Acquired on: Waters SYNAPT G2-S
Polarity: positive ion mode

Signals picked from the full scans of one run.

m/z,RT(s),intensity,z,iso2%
144.977,553,3.3e3,-,-
170.993,553,3.0e3,-,-
208.968,553,2.8e3,-,-
290.950,553,1.5e3,-,-
236.162,553,1.5e3,-,-
146.974,553,1.5e3,-,-
163.034,553,1.4e3,-,-
301.200,553,1.4e3,-,-
299.112,555,9.0e3,-,-
221.072,555,1.4e3,-,-
425.323,555,1.3e3,-,-
285.131,560,2.5e3,-,-
373.226,564,8.1e3,1,-
257.172,564,2.0e3,-,-
351.242,564,1.9e3,-,-
389.199,564,1.2e3,-,-
101.053,564,1.0e3,-,-
213.144,566,6.0e4,1,-
275.118,566,1.8e3,-,-
172.166,566,1.1e3,-,-
96.955,568,4.2e3,-,-
285.168,568,1.2e3,-,-
267.195,568,1.1e3,-,-
163.071,571,1.1e4,1,-
105.027,571,6.9e3,1,-
97.962,571,4.9e3,1,-
137.982,571,2.3e3,-,-
118.059,571,2.2e3,-,-
218.153,571,1.8e3,-,-
77.032,571,1.0e3,-,-
261.110,573,1.1e5,1,1
277.085,573,3.6e3,1,-
199.178,573,2.2e3,-,-
233.114,573,1.5e3,1,-
293.050,573,1.5e3,-,-
323.083,573,1.4e3,-,-
245.135,573,1.2e3,-,-
331.194,573,1.1e3,-,-
113.958,575,9.4e3,-,-
246.862,575,1.1e3,-,-
371.211,577,2.3e3,-,-
229.140,577,1.2e3,-,-
283.153,579,4.6e3,1,-
243.158,579,4.1e3,-,-
227.124,579,2.2e3,-,-
103.949,579,1.6e3,-,-
149.019,581,1.8e3,-,-
500.394,581,1.7e3,-,-
250.177,584,6.1e3,1,-
141.953,584,3.6e3,1,-
308.210,584,2.1e3,-,-
72.930,584,2.1e3,-,-
193.155,584,1.2e3,-,-
175.144,584,9.6e2,-,-
192.135,586,9.6e3,-,-
158.149,586,2.9e3,-,-
280.096,586,1.2e3,-,-
181.119,588,3.4e3,-,-
381.259,590,2.5e4,1,-
240.231,590,1.9e4,-,-
365.284,590,1.5e4,-,-
259.094,590,5.1e3,-,-
297.220,590,1.2e3,-,-
229.067,590,1.2e3,-,-
365.177,592,5.0e3,-,-
343.193,592,3.3e3,-,-
381.151,592,3.1e3,-,-
288.292,594,6.4e3,-,-
122.958,594,1.0e3,-,-
209.113,594,9.7e2,-,-
158.149,597,2.9e4,1,-
249.184,597,7.5e3,-,-
289.179,597,4.5e3,-,-
305.154,597,3.0e3,-,-
231.173,597,2.0e3,-,-
267.195,597,1.9e3,-,-
281.174,597,9.7e2,-,-
365.211,599,4.5e3,-,-
325.216,599,3.5e3,-,-
195.135,599,1.5e3,-,-
381.186,599,1.5e3,-,-
288.291,601,2.4e4,1,-
214.251,601,5.5e3,1,-
225.147,601,3.0e3,-,-
345.210,601,1.5e3,-,-
230.246,603,1.1e4,-,-
172.166,603,1.1e4,-,-
244.263,605,1.6e4,1,-
271.189,605,1.5e4,1,-
228.267,605,4.7e3,-,-
304.287,605,4.4e3,-,-
291.159,605,1.3e3,-,-
287.164,605,1.2e3,-,-
163.144,605,1.1e3,-,-
191.140,609,2.9e3,-,-
219.136,609,2.8e3,-,-
237.147,609,2.6e3,-,-
255.157,610,7.3e3,1,-
299.185,610,6.2e3,-,-
171.134,610,5.2e3,-,-
343.215,612,1.1e3,-,-
257.118,614,2.6e3,-,-
373.193,614,2.2e3,-,-
395.178,614,1.9e3,-,-
411.150,614,1.8e3,-,-
265.180,614,1.2e3,-,-
149.018,618,3.7e4,1,1
245.078,618,2.0e4,-,-
121.023,618,3.6e3,-,-
243.085,618,1.4e3,-,-
351.126,618,1.4e3,-,-
221.151,618,1.2e3,-,-
209.151,622,2.7e3,1,-
267.157,622,2.3e3,-,-
161.092,622,1.1e3,-,-
243.082,622,1.1e3,-,-
281.104,622,9.3e2,-,-
269.173,624,3.3e3,-,-
171.134,624,2.8e3,-,-
209.057,624,1.7e3,-,-
231.172,624,1.3e3,-,-
213.145,624,9.9e2,-,-
174.988,626,2.1e4,-,-
251.000,626,1.9e4,-,-
98.978,626,1.6e4,-,-
348.995,626,1.4e4,-,-
252.997,626,1.2e4,1,-
350.992,626,1.1e4,-,-
327.012,626,1.0e4,1,95
176.985,626,6.0e3,-,-
352.990,626,3.7e3,-,-
331.006,626,3.1e3,-,-
249.184,626,2.8e3,-,-
460.207,626,2.6e3,-,-
785.313,626,2.3e3,-,-
769.339,626,2.1e3,1,-
366.967,626,2.0e3,-,-
558.406,626,1.1e3,-,-
364.970,626,1.0e3,-,-
317.139,628,1.8e3,-,-
237.184,628,9.7e2,-,-
350.259,630,1.0e4,1,14
476.181,630,1.6e3,-,-
303.159,630,1.2e3,-,-
361.184,630,1.1e3,-,-
616.487,630,9.6e2,-,-
252.123,631,8.2e3,-,-
305.213,631,1.3e3,-,-
214.124,635,1.4e4,-,-
601.397,635,2.7e3,2,-
623.412,635,2.3e3,-,-
579.382,635,2.2e3,2,-
645.424,635,1.6e3,-,-
535.352,637,3.5e3,2,-
557.367,637,3.3e3,2,-
215.124,637,1.8e3,-,-
513.338,637,1.3e3,2,-
327.198,637,1.1e3,-,-
329.234,639,9.2e3,1,-
374.334,639,6.5e3,-,-
523.189,639,1.7e3,-,-
345.208,639,1.4e3,-,-
235.167,639,1.4e3,-,-
228.267,639,1.3e3,-,-
304.303,641,1.0e4,-,-
371.333,641,4.0e3,-,-
316.324,641,3.9e3,-,-
189.160,641,1.3e3,-,-
303.122,641,1.2e3,-,-
409.292,643,1.0e4,-,-
268.264,643,6.3e3,-,-
258.279,643,5.2e3,-,-
272.295,643,4.3e3,1,-
267.157,643,1.8e3,-,-
242.284,643,1.2e3,-,-
321.244,643,1.1e3,-,-
295.192,643,1.0e3,-,-
209.187,645,6.5e3,-,-
213.183,648,2.6e3,-,-
293.174,648,9.3e2,-,-
239.161,650,4.4e3,-,-
257.099,650,2.5e3,-,-
311.187,650,1.2e3,-,-
241.177,652,3.1e3,-,-
219.172,652,2.1e3,-,-
285.205,654,1.6e4,1,-
301.179,654,4.0e3,-,-
353.213,654,3.3e3,-,-
329.233,654,3.2e3,-,-
153.123,654,1.5e3,-,-
149.128,654,1.2e3,-,-
337.239,656,6.2e3,1,-
293.211,656,4.9e3,1,-
327.218,656,3.2e3,-,-
191.176,656,3.0e3,-,-
135.112,656,2.0e3,-,-
309.185,656,1.4e3,-,-
253.216,656,1.3e3,-,-
163.034,656,1.1e3,-,-
285.096,659,3.6e3,-,-
